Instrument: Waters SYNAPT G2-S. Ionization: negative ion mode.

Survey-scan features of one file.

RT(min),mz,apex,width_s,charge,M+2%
13.58,367.286,4.2e2,64,-,-
13.58,613.395,3.7e2,75,-,-
13.58,441.202,3.4e2,131,-,-
13.58,363.221,3.4e2,145,-,-
13.58,397.368,3.1e2,29,-,-
13.58,571.349,3.0e2,58,-,-
13.58,449.295,3.0e2,29,-,-
13.58,408.191,2.9e2,113,-,-
13.58,616.353,2.9e2,70,-,-
13.63,235.101,2.4e3,38,-,-
13.63,837.480,1.9e3,350,-,-
13.63,515.330,1.1e3,49,1,-
13.63,491.343,1.1e3,32,1,-
13.63,279.163,8.4e2,206,-,-
13.63,519.371,6.9e2,26,-,-
13.63,249.116,5.1e2,35,-,-
13.63,395.244,4.5e2,58,-,-
13.63,207.069,4.1e2,99,-,-
13.63,612.394,3.8e2,35,-,-
13.63,474.287,3.6e2,194,-,-
13.63,421.227,3.6e2,376,-,-
13.63,291.079,3.6e2,139,-,-
13.63,341.269,3.4e2,84,-,-
13.63,337.237,3.4e2,58,-,-
13.63,475.309,3.1e2,23,-,-
13.63,726.389,2.8e2,40,-,-
13.63,193.160,2.8e2,84,-,-
13.68,355.158,2.7e3,44,1,9
13.68,281.248,1.7e3,55,1,-
13.68,533.386,6.2e2,35,1,-
13.68,479.374,6.1e2,46,1,-
13.68,966.661,5.7e2,52,1,-
13.68,505.355,5.0e2,46,-,-
13.68,471.333,4.9e2,84,-,-
13.68,683.424,4.4e2,87,-,-
13.68,315.254,3.6e2,104,-,-
13.68,327.256,3.5e2,49,-,-
13.68,187.134,3.0e2,29,-,-
13.73,255.233,1.9e3,35,1,-
13.73,266.151,1.3e3,376,-,-
13.73,723.503,8.6e2,547,1,-
13.73,297.243,8.5e2,376,-,-
13.73,383.353,7.9e2,46,-,-
13.73,381.173,7.8e2,367,-,-
13.73,940.646,7.7e2,235,1,42
13.73,627.456,7.6e2,37,1,-
13.73,369.301,7.3e2,35,-,-
13.73,253.217,6.3e2,334,-,-
13.73,628.456,5.3e2,24,-,-
13.73,544.313,5.2e2,67,1,-
13.73,379.157,5.0e2,379,-,-
13.73,411.348,4.9e2,46,-,-
13.73,333.135,3.9e2,108,-,-
13.73,669.459,3.9e2,96,-,-
13.73,353.142,3.8e2,388,-,-
13.73,298.156,3.4e2,181,-,-
13.73,631.494,3.3e2,37,-,-
13.73,287.223,3.2e2,52,-,-
13.73,655.437,3.1e2,40,-,-
13.73,517.356,3.0e2,20,-,-
13.73,186.037,2.9e2,96,-,-
13.73,409.405,2.9e2,26,-,-
13.78,283.264,4.3e3,35,1,-
13.78,383.190,3.9e3,43,1,-
13.78,709.563,1.8e3,70,1,18
13.78,696.551,9.2e2,81,1,-
13.78,491.358,9.0e2,52,1,-
13.78,658.401,8.0e2,40,1,28
13.78,1063.649,7.2e2,73,1,41
13.78,949.671,7.0e2,332,-,-
13.78,411.384,5.3e2,61,-,-
13.78,653.500,5.2e2,58,-,-
13.78,737.556,5.0e2,73,1,-
13.78,381.374,4.9e2,64,-,-
13.78,367.359,4.8e2,72,-,-
13.78,382.178,4.4e2,55,-,-
13.78,684.428,4.2e2,37,1,-
13.78,745.564,3.6e2,35,-,-
13.78,395.318,3.6e2,84,-,-
13.78,641.377,3.6e2,46,-,-
13.78,274.981,3.6e2,96,-,-
13.78,263.131,3.5e2,102,-,-
13.78,395.227,3.5e2,41,-,-
13.78,443.303,3.4e2,131,-,-
13.78,381.195,3.1e2,81,-,-
13.78,429.153,3.0e2,40,-,-
13.78,697.491,3.0e2,41,-,-
13.78,313.202,2.9e2,128,-,-
13.78,461.295,2.9e2,26,-,-
13.78,333.208,2.9e2,58,-,-
13.83,726.626,1.8e3,20,1,-
13.83,723.578,1.6e3,67,-,-
13.83,772.486,7.1e2,81,1,40
13.83,397.333,6.8e2,37,-,-
13.83,439.380,4.8e2,61,-,-
13.83,794.612,4.3e2,64,-,-
13.83,777.537,3.8e2,46,-,-
13.83,371.244,3.6e2,393,-,-
13.83,625.468,3.3e2,49,-,-
13.83,725.584,3.2e2,61,-,-
